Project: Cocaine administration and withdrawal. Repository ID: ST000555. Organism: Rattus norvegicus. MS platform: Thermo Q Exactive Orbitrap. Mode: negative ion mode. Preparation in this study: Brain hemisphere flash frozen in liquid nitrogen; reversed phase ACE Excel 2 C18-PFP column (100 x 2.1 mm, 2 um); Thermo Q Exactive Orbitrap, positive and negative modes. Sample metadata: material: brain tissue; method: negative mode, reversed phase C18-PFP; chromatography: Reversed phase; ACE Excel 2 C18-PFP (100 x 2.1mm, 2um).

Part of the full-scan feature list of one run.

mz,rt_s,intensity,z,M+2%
964.6,212,1.0e4,-,-
708.6,213,1.9e4,-,-
872.8,213,1.9e4,-,-
619.0,213,1.7e4,-,-
415.3,213,9.9e3,1,-
375.2,213,8.9e3,1,-
207.1,213,8.6e3,-,-
377.2,213,1.6e4,1,18
654.3,213,7.1e3,1,-
370.3,213,6.8e3,-,-
619.4,213,6.6e3,-,-
359.9,214,7.5e3,-,-
886.5,214,7.1e3,-,-
755.6,214,7.1e3,-,-
997.6,215,2.1e4,1,10
892.3,215,2.0e4,-,-
598.2,215,1.9e4,1,-
903.1,215,1.3e4,-,-
677.4,215,6.6e3,-,-
892.7,215,1.8e4,1,-
891.8,215,1.1e4,-,-
375.1,215,8.2e3,-,-
798.3,216,9.2e3,-,-
625.5,216,7.4e3,1,-
487.3,217,2.1e4,1,-
512.4,217,1.4e4,-,-
473.5,217,7.2e3,1,-
908.7,217,6.0e3,-,-
926.6,217,5.8e3,1,-
527.1,217,2.8e4,1,6
886.1,217,1.4e4,-,-
868.6,217,1.3e4,1,-
489.4,217,8.3e3,1,-
865.0,217,7.9e3,1,-
457.3,217,7.0e3,1,-
996.7,217,6.5e3,-,-
950.3,217,5.8e3,-,-
858.4,218,1.3e4,-,-
816.4,218,1.6e4,-,-
983.9,218,1.2e4,1,-
901.2,218,9.2e3,-,-
899.6,218,6.8e3,1,-
737.8,218,6.7e3,1,-
428.3,219,1.0e4,-,-
794.7,219,2.8e4,1,-
935.2,219,9.9e3,-,-
796.2,219,6.4e3,-,-
984.3,220,1.9e4,-,-
243.2,220,7.7e3,1,-
336.2,220,6.0e3,-,-
410.3,220,3.2e4,1,-
856.9,220,2.8e4,-,-
955.1,220,1.7e4,1,-
942.7,220,9.0e3,1,-
828.3,220,8.3e3,-,-
995.9,220,6.7e3,-,-
915.7,221,3.1e4,1,11
898.6,221,2.7e4,-,-
680.0,221,1.5e4,-,-
903.4,221,1.5e4,-,-
985.8,221,1.4e4,1,21
955.6,221,9.2e3,-,-
916.6,221,6.8e3,1,-
802.3,221,7.0e3,-,-
933.8,222,2.8e4,1,-
830.9,222,2.3e4,1,-
669.2,222,7.1e3,1,-
197.1,222,7.0e3,-,-
143.1,222,2.0e4,-,-
405.2,222,1.4e4,1,-
486.4,222,6.6e3,-,-
430.4,223,7.2e3,1,-
374.2,223,6.4e3,-,-
853.2,223,3.5e4,1,-
682.4,223,1.3e4,1,-
705.2,224,1.7e4,-,-
621.9,224,6.0e3,-,-
806.1,225,1.8e4,-,-
283.2,225,8.2e3,-,-
362.2,225,7.0e3,-,-
997.8,225,2.6e4,-,-
755.4,225,7.3e3,-,-
601.2,226,8.9e3,-,-
956.8,226,8.1e3,1,-
241.1,226,1.8e4,1,-
751.6,226,1.0e4,-,-
802.3,227,3.8e4,1,-
820.4,227,2.9e4,1,12
641.6,227,1.6e4,-,-
664.5,227,9.1e3,-,-
973.8,228,1.5e4,1,-
198.1,228,8.3e3,-,-
430.4,228,7.6e3,-,-
984.8,228,7.5e3,1,-
330.3,228,5.8e3,1,-
780.1,228,3.2e4,1,-
614.9,228,2.6e4,-,-
969.1,228,6.6e3,1,-
969.6,229,1.3e4,-,-
994.4,229,6.3e3,-,-
789.4,229,6.0e3,-,-
770.8,230,8.6e3,-,-
917.5,230,8.0e3,1,-
887.9,230,3.0e4,1,-
532.4,230,1.6e4,-,-
657.4,230,9.2e3,1,-
698.2,231,2.1e4,1,-
558.4,231,1.1e4,-,-
601.4,231,7.4e3,1,-
931.1,231,6.0e3,-,-
999.2,231,1.6e4,-,-
281.2,231,1.5e4,1,-
944.8,231,8.9e3,-,-
249.1,231,8.2e3,-,-
998.4,231,7.2e3,-,-
987.8,232,2.5e4,1,-
708.3,232,2.0e4,-,-
998.7,232,1.4e4,-,-
860.4,232,1.1e4,-,-
989.1,232,9.1e3,-,-
927.3,232,9.0e3,-,-
494.2,232,6.2e3,1,-
364.2,232,2.3e4,1,-
599.1,232,2.0e4,1,-
744.8,233,2.6e4,-,-
762.8,233,1.7e4,-,-
346.1,233,1.6e4,1,-
570.4,233,1.0e4,1,23
363.2,233,9.4e3,-,-
477.4,233,3.3e4,1,-
813.4,233,1.7e4,1,-
834.4,233,1.2e4,-,-
761.7,233,8.8e3,-,-
430.4,233,7.4e3,-,-
808.6,233,6.2e3,-,-
499.2,233,6.1e3,-,-
650.6,234,1.6e4,-,-
884.9,234,3.6e4,1,11
636.3,234,2.1e4,-,-
647.4,234,6.6e3,-,-
250.6,235,1.2e4,-,-
411.3,235,7.0e3,-,-
373.4,235,1.0e4,-,-
707.9,235,5.8e3,-,-
809.6,236,8.9e3,-,-
269.2,236,6.6e3,1,-
149.9,236,5.9e3,-,-
692.5,236,1.8e4,1,19
518.2,236,6.3e3,-,-
483.3,236,5.9e3,-,-
680.3,237,1.9e4,-,-
853.2,237,1.3e4,-,-
907.2,237,1.0e4,1,-
851.8,237,6.8e3,-,-
629.7,238,2.4e4,1,-
787.3,238,2.1e4,-,-
974.8,238,1.6e4,-,-
787.7,238,1.2e4,-,-
411.2,238,1.0e4,-,-
980.5,238,1.0e4,-,-
991.5,238,7.0e3,-,-
838.7,238,1.5e4,-,-
265.0,238,1.5e4,1,-
730.9,238,1.2e4,1,-
783.6,239,9.6e3,-,-
670.5,239,3.0e4,-,-
274.2,239,1.7e4,1,-
242.2,239,1.7e4,-,-
669.6,239,1.1e4,-,-
250.9,240,5.9e3,-,-
862.8,240,1.4e4,-,-
444.2,240,1.3e4,1,-
298.2,240,1.0e4,1,-
896.3,240,9.2e3,1,-
646.8,240,5.9e3,-,-
788.2,241,3.8e4,-,-
350.2,241,7.6e3,-,-
802.9,241,6.6e3,-,-
849.9,241,8.9e3,1,-
850.8,241,8.6e3,-,-
647.1,241,7.0e3,-,-
973.8,241,6.5e3,-,-
458.3,241,6.1e3,1,-
930.5,242,3.8e4,1,-
791.7,242,6.4e3,-,-
730.1,242,6.1e3,-,-
766.3,242,1.9e4,1,-
697.7,242,1.0e4,-,-
698.5,242,7.7e3,-,-
282.2,242,6.2e3,-,-
803.5,242,6.0e3,-,-
781.1,243,2.2e4,1,-
987.3,243,7.5e3,-,-
442.3,243,1.3e4,1,-
940.0,243,1.2e4,-,-
805.7,243,1.1e4,1,-
332.2,244,1.7e4,1,-
794.6,244,1.6e4,-,-
940.7,244,1.3e4,-,-
415.3,244,5.9e3,-,-
